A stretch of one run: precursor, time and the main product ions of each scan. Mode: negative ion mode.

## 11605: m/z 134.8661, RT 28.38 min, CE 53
134.8669 = 1000;
114.0750 = 102;
92.0263 = 775;
91.9917 = 130;
90.0222 = 128;
89.0251 = 187;
65.0146 = 374

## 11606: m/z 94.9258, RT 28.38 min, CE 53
94.9264 = 1000;
91.9913 = 711;
65.5161 = 607;
62.5994 = 560

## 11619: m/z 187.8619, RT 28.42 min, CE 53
187.8621 = 79;
159.8800 = 438;
141.8694 = 592;
61.9883 = 1000

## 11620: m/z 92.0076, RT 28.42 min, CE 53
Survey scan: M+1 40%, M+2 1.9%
74.3127 = 1000;
65.6037 = 825

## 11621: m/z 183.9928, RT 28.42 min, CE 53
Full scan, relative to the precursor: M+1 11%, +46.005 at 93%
161.8804 = 26;
115.1424 = 26;
113.9904 = 187;
112.9873 = 93;
69.9992 = 485;
68.9958 = 1000;
64.0270 = 29;
57.9755 = 56;
55.9788 = 25

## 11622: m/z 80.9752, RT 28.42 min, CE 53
70.4712 = 993;
64.1610 = 854;
56.7709 = 1000;
53.1642 = 821;
51.9209 = 839

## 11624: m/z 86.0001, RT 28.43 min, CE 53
86.0001 = 1000;
62.5886 = 64;
61.7747 = 59;
53.2445 = 51

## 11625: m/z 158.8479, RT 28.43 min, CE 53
158.8488 = 1000;
105.2182 = 194;
100.8369 = 202;
97.7089 = 181;
88.5421 = 220;
76.3972 = 178;
60.0217 = 206

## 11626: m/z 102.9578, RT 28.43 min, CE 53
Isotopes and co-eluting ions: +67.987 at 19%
91.9912 = 1000;
63.0719 = 411;
61.9885 = 548;
59.0139 = 639

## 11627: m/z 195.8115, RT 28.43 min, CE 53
160.8434 = 1000;
91.9910 = 449;
61.9886 = 678;
55.9319 = 234

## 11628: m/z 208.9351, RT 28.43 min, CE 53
179.4889 = 693;
122.5814 = 639;
91.9892 = 1000;
79.4891 = 841;
75.7934 = 561;
71.1068 = 563;
70.9013 = 478;
64.3109 = 505

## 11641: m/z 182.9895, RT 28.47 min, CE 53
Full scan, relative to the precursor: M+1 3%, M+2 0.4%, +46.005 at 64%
112.9869 = 272;
68.9958 = 1000

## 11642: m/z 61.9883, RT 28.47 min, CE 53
61.9883 = 1000

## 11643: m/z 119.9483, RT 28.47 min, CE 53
61.9883 = 1000

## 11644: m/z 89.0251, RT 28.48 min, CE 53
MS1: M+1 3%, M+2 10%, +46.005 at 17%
89.0252 = 1000;
71.8880 = 33;
55.1161 = 29

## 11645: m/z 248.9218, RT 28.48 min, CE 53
115.9216 = 134;
99.9269 = 1000;
91.9910 = 187;
63.9130 = 107;
61.9884 = 292;
53.0830 = 83

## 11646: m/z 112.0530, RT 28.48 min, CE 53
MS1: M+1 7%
112.0531 = 1000;
68.9958 = 164;
65.0363 = 137;
57.9267 = 123

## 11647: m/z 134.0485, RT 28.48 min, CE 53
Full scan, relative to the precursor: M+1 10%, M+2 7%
134.0484 = 1000;
107.0376 = 421;
92.0267 = 233;
91.9903 = 367

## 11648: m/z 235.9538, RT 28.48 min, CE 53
94.9899 = 64;
91.9903 = 141;
66.9175 = 60;
61.9883 = 1000

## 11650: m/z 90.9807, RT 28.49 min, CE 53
84.5568 = 1000;
83.1716 = 987;
66.3847 = 818;
65.7657 = 884

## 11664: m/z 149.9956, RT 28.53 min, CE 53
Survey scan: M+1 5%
149.9961 = 1000;
109.9826 = 375;
106.0059 = 454;
91.9921 = 717;
87.9715 = 340

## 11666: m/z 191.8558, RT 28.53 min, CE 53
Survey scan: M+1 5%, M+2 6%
163.8744 = 317;
159.0290 = 44;
145.8637 = 475;
135.9396 = 48;
91.9934 = 64;
91.9887 = 58;
84.0793 = 39;
61.9883 = 1000

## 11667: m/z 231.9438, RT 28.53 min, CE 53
146.9673 = 44;
135.8425 = 29;
99.9267 = 152;
61.9884 = 1000

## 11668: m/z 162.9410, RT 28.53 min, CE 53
95.7354 = 35;
91.9901 = 51;
83.4806 = 35;
69.6832 = 29;
67.8378 = 33;
61.9883 = 1000;
51.4735 = 33

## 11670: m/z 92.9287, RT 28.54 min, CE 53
92.9294 = 1000;
90.0152 = 225;
65.9988 = 386;
65.0148 = 559

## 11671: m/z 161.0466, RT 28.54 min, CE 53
129.9882 = 487;
101.0254 = 469;
73.0298 = 1000

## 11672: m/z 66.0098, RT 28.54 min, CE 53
66.0098 = 1000;
63.9894 = 15

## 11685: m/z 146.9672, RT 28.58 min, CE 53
61.9883 = 1000

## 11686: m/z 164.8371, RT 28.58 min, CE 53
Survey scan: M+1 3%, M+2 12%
164.8376 = 1000;
148.0212 = 54;
97.9909 = 55;
61.9883 = 101

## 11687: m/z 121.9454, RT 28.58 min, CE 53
109.7076 = 24;
86.7841 = 26;
66.3525 = 24;
61.9884 = 1000;
59.8999 = 23;
57.2502 = 23

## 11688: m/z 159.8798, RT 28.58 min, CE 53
159.8802 = 506;
141.8698 = 867;
118.9715 = 149;
91.9933 = 257;
91.9883 = 201;
83.1128 = 138;
61.9883 = 1000;
57.0821 = 146

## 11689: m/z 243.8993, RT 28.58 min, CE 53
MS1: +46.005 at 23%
238.5676 = 31;
180.5084 = 45;
121.4649 = 30;
105.9212 = 32;
104.1980 = 28;
101.7567 = 40;
99.6834 = 39;
94.8056 = 34;
89.9264 = 42;
87.6382 = 41;
80.6730 = 38;
75.4467 = 31;
61.9884 = 1000

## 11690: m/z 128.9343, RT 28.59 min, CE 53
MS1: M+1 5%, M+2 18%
95.6192 = 116;
91.9891 = 143;
84.9437 = 1000;
73.2508 = 107;
52.1979 = 100;
50.1673 = 112

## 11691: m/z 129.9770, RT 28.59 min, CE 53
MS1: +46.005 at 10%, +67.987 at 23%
128.2059 = 38;
91.9923 = 62;
81.4288 = 37;
70.3271 = 34;
61.9883 = 1000;
52.3517 = 32

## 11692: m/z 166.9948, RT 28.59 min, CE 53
118.9127 = 186;
68.9960 = 1000;
56.0784 = 158

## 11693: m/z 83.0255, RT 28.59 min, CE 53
83.0256 = 1000;
81.3138 = 95;
71.9684 = 88;
70.0690 = 100;
68.7056 = 92;
59.7248 = 84;
52.8060 = 81

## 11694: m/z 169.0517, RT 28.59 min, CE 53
148.3069 = 737;
122.8956 = 853;
91.9933 = 906;
91.6349 = 669;
91.1860 = 629;
74.6722 = 587;
61.9883 = 1000;
52.7312 = 755

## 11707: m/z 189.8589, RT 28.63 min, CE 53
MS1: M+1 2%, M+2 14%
189.8588 = 69;
161.8771 = 387;
143.8665 = 588;
91.9898 = 26;
61.9883 = 1000

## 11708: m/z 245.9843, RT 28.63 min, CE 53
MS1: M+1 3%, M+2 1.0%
61.9884 = 1000

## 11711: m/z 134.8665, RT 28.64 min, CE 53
134.8669 = 1000;
99.8748 = 115;
92.0264 = 588;
91.9914 = 171;
89.0251 = 100;
66.0099 = 88;
65.0146 = 272

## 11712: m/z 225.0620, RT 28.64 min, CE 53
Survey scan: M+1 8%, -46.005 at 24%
154.1521 = 354;
104.9293 = 458;
100.0439 = 328;
91.9914 = 428;
87.9261 = 390;
71.8844 = 333;
61.9884 = 1000;
56.9908 = 314

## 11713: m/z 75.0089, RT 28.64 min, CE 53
75.0090 = 1000

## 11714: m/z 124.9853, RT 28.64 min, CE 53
96.9610 = 97;
91.9919 = 64;
82.1100 = 40;
61.9883 = 1000

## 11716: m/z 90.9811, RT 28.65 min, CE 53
73.2744 = 988;
70.1154 = 1000;
54.6663 = 922

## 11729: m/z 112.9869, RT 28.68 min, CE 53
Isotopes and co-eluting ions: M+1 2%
112.9872 = 40;
68.9958 = 1000

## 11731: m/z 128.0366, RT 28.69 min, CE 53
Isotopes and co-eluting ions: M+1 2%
128.0368 = 1000;
109.4929 = 175;
96.9122 = 135;
91.9895 = 246;
82.3374 = 143;
59.7751 = 124;
57.6287 = 115;
53.7078 = 128;
51.4135 = 122

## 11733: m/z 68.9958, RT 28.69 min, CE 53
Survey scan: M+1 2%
61.2497 = 1000;
58.4412 = 953

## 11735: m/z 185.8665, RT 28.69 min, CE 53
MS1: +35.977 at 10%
162.2029 = 125;
160.9450 = 110;
157.8849 = 492;
139.9060 = 110;
139.8743 = 427;
61.9883 = 1000

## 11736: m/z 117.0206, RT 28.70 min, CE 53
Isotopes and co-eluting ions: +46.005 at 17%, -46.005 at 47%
117.0209 = 184;
99.9268 = 482;
73.0297 = 1000;
64.0451 = 102;
61.9751 = 105

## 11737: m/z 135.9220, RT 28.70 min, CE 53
129.8984 = 84;
91.9929 = 95;
61.9884 = 1000

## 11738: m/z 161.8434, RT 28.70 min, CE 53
161.8440 = 563;
143.8663 = 1000;
137.9813 = 312;
118.0299 = 298;
61.9887 = 287

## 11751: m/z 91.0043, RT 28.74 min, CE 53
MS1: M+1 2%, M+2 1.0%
85.7119 = 1000;
64.9786 = 895;
64.4710 = 988

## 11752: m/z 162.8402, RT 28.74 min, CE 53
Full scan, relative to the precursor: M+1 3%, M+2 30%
162.8404 = 1000;
120.5534 = 23;
98.4164 = 20;
79.3680 = 22;
73.1587 = 19;
63.1532 = 17;
61.9884 = 631;
61.1823 = 20;
56.2815 = 20;
54.3223 = 18;
53.2887 = 23;
53.1237 = 19

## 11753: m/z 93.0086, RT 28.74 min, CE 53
93.0104 = 1000;
65.9983 = 258;
65.0146 = 661;
64.0068 = 339

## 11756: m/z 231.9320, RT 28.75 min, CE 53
160.9040 = 26;
137.9209 = 28;
115.9220 = 33;
99.9268 = 114;
96.8875 = 24;
61.9883 = 1000;
53.8961 = 22

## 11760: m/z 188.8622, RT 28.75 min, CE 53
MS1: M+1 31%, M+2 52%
142.8698 = 285;
91.9927 = 195;
68.0492 = 117;
61.9883 = 1000;
53.9561 = 107

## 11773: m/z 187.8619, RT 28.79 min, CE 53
187.8616 = 59;
159.8800 = 421;
141.8694 = 611;
61.9883 = 1000

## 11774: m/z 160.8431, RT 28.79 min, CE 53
160.8434 = 1000;
81.0413 = 16;
73.9974 = 16;
73.0298 = 23

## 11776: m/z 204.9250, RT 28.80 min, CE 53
119.9473 = 59;
118.1425 = 56;
86.8940 = 71;
63.0203 = 46;
61.9883 = 1000;
61.0495 = 47

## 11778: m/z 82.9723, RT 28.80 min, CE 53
79.6421 = 1000;
73.8078 = 854

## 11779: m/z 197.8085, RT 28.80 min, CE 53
197.8093 = 242;
162.8405 = 853;
160.8429 = 192;
149.0082 = 150;
94.0225 = 139;
93.9005 = 183;
78.0967 = 152;
68.9959 = 298;
61.9883 = 1000

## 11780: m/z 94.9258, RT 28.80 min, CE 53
94.9260 = 1000;
91.9929 = 411;
75.3551 = 365;
74.8147 = 328;
69.0039 = 331;
67.5870 = 332;
64.5176 = 298

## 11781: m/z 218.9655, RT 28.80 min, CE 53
154.9489 = 288;
125.8373 = 95;
112.9876 = 117;
93.0987 = 81;
68.9958 = 341;
61.9883 = 1000

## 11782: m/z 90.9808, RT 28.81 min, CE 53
62.8078 = 894;
62.1400 = 836;
61.3726 = 1000;
56.1094 = 842;
54.6129 = 792;
52.6328 = 914

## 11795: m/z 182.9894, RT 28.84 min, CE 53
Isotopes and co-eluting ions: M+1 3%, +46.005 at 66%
112.9872 = 260;
68.9958 = 1000

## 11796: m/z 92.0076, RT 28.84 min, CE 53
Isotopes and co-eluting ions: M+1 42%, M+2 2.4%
80.6191 = 1000;
66.4157 = 735;
61.4625 = 651;
51.3257 = 773

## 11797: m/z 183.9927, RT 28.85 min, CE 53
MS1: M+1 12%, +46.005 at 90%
114.9397 = 30;
113.9902 = 234;
112.9874 = 72;
101.1111 = 26;
69.9992 = 418;
68.9958 = 1000;
57.9755 = 65

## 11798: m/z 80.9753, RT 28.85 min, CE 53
65.2858 = 956;
59.6300 = 1000;
51.8320 = 902

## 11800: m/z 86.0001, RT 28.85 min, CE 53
86.0003 = 1000;
83.0392 = 71;
76.3675 = 58;
64.3972 = 75;
60.7548 = 60;
51.7477 = 57

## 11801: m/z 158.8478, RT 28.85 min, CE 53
158.8477 = 1000;
136.6261 = 352;
79.2539 = 318;
67.7166 = 294;
66.0074 = 291;
64.3961 = 325;
58.3513 = 312;
50.6225 = 270;
50.0681 = 271

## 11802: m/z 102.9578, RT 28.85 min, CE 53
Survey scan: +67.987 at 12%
91.9914 = 1000;
78.9994 = 598;
61.9883 = 729;
56.0761 = 606

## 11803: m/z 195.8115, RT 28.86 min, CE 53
195.8113 = 390;
160.8436 = 1000;
91.9920 = 321;
61.9884 = 430

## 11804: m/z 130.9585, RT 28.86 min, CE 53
91.9929 = 1000;
86.9407 = 854;
51.8497 = 635

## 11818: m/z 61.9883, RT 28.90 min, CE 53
61.9883 = 1000

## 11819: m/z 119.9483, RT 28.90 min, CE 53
61.9883 = 1000

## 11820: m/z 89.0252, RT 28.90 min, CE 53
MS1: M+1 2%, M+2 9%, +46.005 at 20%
89.0251 = 1000;
71.0142 = 44

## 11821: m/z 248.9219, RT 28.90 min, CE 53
188.9967 = 140;
183.0352 = 138;
171.0563 = 129;
102.8870 = 134;
99.9271 = 1000;
61.9883 = 249

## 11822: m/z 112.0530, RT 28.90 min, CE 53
112.0531 = 1000;
106.3364 = 170;
96.2268 = 145;
79.9079 = 142;
63.1098 = 130

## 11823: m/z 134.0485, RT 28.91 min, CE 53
134.0481 = 1000;
120.4557 = 236;
107.0376 = 275;
104.7908 = 205;
91.9903 = 466;
66.3966 = 216

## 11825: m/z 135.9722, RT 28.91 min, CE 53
135.9725 = 180;
91.9911 = 99;
79.0457 = 85;
65.0146 = 85;
61.9884 = 1000;
55.0095 = 63

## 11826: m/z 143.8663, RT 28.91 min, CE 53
118.7333 = 558;
117.6379 = 657;
107.8232 = 576;
91.9905 = 1000;
70.2349 = 655

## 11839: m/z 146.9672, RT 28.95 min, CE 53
61.9883 = 1000

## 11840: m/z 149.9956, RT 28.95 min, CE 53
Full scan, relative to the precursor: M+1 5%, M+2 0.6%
149.9959 = 1000;
128.1425 = 161;
106.0062 = 319;
91.9907 = 292;
82.8847 = 153;
53.0364 = 161

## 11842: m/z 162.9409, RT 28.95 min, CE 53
126.0725 = 35;
91.9893 = 41;
61.9883 = 1000;
60.0902 = 31;
54.0281 = 23

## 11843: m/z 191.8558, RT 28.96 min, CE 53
186.8374 = 64;
183.1956 = 60;
163.8745 = 244;
145.8635 = 376;
105.0836 = 56;
96.8571 = 65;
61.9883 = 1000

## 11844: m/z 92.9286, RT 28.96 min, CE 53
92.9289 = 1000;
65.9985 = 407;
65.0145 = 823;
64.0067 = 278;
57.9369 = 290

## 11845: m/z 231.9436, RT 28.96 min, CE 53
146.9682 = 30;
112.0416 = 25;
99.9268 = 130;
91.9924 = 26;
61.9883 = 1000

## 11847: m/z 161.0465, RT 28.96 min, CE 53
158.8482 = 1000;
144.9137 = 964

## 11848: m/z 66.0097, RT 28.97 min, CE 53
66.0098 = 1000;
61.3280 = 16;
55.6447 = 16;
51.7318 = 16

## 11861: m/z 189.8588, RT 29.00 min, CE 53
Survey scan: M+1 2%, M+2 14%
189.8591 = 64;
161.8771 = 379;
143.8665 = 592;
91.9901 = 21;
61.9883 = 1000

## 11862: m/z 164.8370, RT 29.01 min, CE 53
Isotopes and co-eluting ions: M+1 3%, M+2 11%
164.8372 = 1000;
145.8892 = 71;
140.0925 = 80;
61.9884 = 171

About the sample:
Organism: Mus musculus
Instrument: Thermo Q Exactive Orbitrap
This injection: treatment: vehicle (saline); time: 4 h after injection; material: duodenum intestinal content; chromatography: HILIC; Merck SeQuant ZIC-HILIC (150 x 2.1 mm, 5 µm); treatment group: Vehicle; sample source: Intestinal content
Dataset: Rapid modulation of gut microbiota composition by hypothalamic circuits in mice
